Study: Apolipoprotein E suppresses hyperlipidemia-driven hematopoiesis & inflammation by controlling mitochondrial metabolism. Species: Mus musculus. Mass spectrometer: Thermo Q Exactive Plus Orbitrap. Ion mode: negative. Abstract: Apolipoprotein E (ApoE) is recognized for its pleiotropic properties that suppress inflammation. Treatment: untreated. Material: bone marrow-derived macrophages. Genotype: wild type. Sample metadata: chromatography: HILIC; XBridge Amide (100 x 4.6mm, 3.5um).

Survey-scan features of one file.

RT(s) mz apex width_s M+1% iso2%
729 61.0203 5.6e4 8 - -
729 400.1022 5.4e4 29 - -
729 346.1183 5.4e4 44 - -
729 189.0409 5.3e4 15 - -
731 96.9762 3.7e5 41 - -
731 540.0545 2.0e5 12 - -
731 277.0331 1.1e5 29 - -
731 132.9547 1.0e5 12 - -
731 176.9496 6.3e4 24 - -
731 373.1024 5.6e4 29 - -
733 405.0328 1.3e5 14 - -
733 174.0040 1.2e5 38 - -
733 645.0833 8.8e4 8 - -
733 342.0791 7.5e4 29 - -
733 278.0109 6.2e4 39 - -
735 302.5340 7.1e5 10 20 -
735 628.0601 4.4e5 10 19 -
735 371.1058 1.6e5 22 - -
735 198.9906 1.4e5 38 - -
735 259.0412 9.5e4 46 - -
735 371.5521 7.6e4 12 - -
736 141.0375 1.3e5 8 - -
736 710.0645 9.0e4 12 - -
738 174.0080 9.9e4 29 - -
738 310.9026 8.5e4 38 - -
738 347.0408 8.3e4 12 - -
738 365.9886 7.3e4 12 - -
738 158.9949 5.6e4 26 - -
740 140.6720 3.8e5 12 - -
740 344.0066 3.2e5 36 17 -
740 141.0619 2.7e5 12 - -
740 190.9707 2.1e5 44 - -
740 140.9982 1.3e5 39 - -
740 119.0316 7.7e4 22 - -
740 254.9749 7.0e4 26 - -
740 167.8778 6.3e4 85 - -
740 242.0344 5.4e4 49 - -
741 141.0118 7.0e5 26 - -
741 279.0046 5.6e5 44 7 19
741 141.3648 3.5e5 19 - -
741 94.9252 1.9e5 53 - -
741 154.9953 8.5e4 36 - -
741 119.0310 8.3e4 68 - -
741 243.0462 7.3e4 43 - -
741 176.9978 6.8e4 19 - -
741 169.8777 5.8e4 32 - -
743 277.0075 8.1e5 44 - -
743 236.9531 2.1e5 17 - -
743 319.0085 1.6e5 38 - -
743 134.9759 1.1e5 14 - -
743 481.1076 9.4e4 10 - -
745 61.9883 9.8e5 48 - -
745 141.0633 2.2e5 26 - -
745 141.0788 1.4e5 12 - -
745 158.9111 1.3e5 31 - -
745 125.9003 1.2e5 21 - -
745 327.0680 7.9e4 31 - -
745 260.9759 6.2e4 10 - -
747 140.6705 3.3e5 21 - -
747 178.9729 2.9e5 17 - -
747 141.3663 2.0e5 7 - -
747 273.0568 7.3e4 36 - -
747 406.0936 5.8e4 15 - -
748 252.9788 6.2e5 31 - -
748 275.0361 2.3e5 34 - -
748 212.9276 1.7e5 19 - -
748 134.9503 1.7e5 24 - -
748 547.1221 1.6e5 10 - -
748 98.9719 1.0e5 48 - -
748 271.0412 9.3e4 41 - -
748 201.0519 9.1e4 10 - -
748 61.0202 6.9e4 21 - -
748 234.9216 6.5e4 27 - -
748 354.9851 6.2e4 38 - -
750 210.9317 1.3e6 10 - -
750 116.9288 1.1e6 15 - -
750 286.9123 6.1e5 7 - -
750 333.0599 5.6e5 10 - -
750 232.9249 5.4e5 32 - -
750 132.9532 4.0e5 21 - -
750 334.1262 3.8e5 12 16 -
750 635.1257 3.3e5 10 28 -
750 288.9091 2.5e5 9 - -
750 141.0081 1.6e5 9 - -
750 268.9016 1.3e5 5 - -
750 141.0354 1.2e5 19 - -
750 219.0623 8.2e4 12 - -
750 717.1301 7.6e4 5 - -
750 233.9245 7.2e4 32 - -
750 138.0198 6.7e4 136 - -
752 194.9063 1.3e6 8 - -
752 163.0251 1.3e6 5 - -
752 130.9575 1.1e6 29 - -
752 233.0668 8.4e5 7 - -
752 115.0038 8.1e5 8 - -
752 259.0462 6.8e5 14 - -
752 217.0720 6.8e5 7 - -
752 190.0183 5.0e5 7 - -
752 112.0406 5.0e5 8 - -
752 201.0408 4.8e5 7 - -
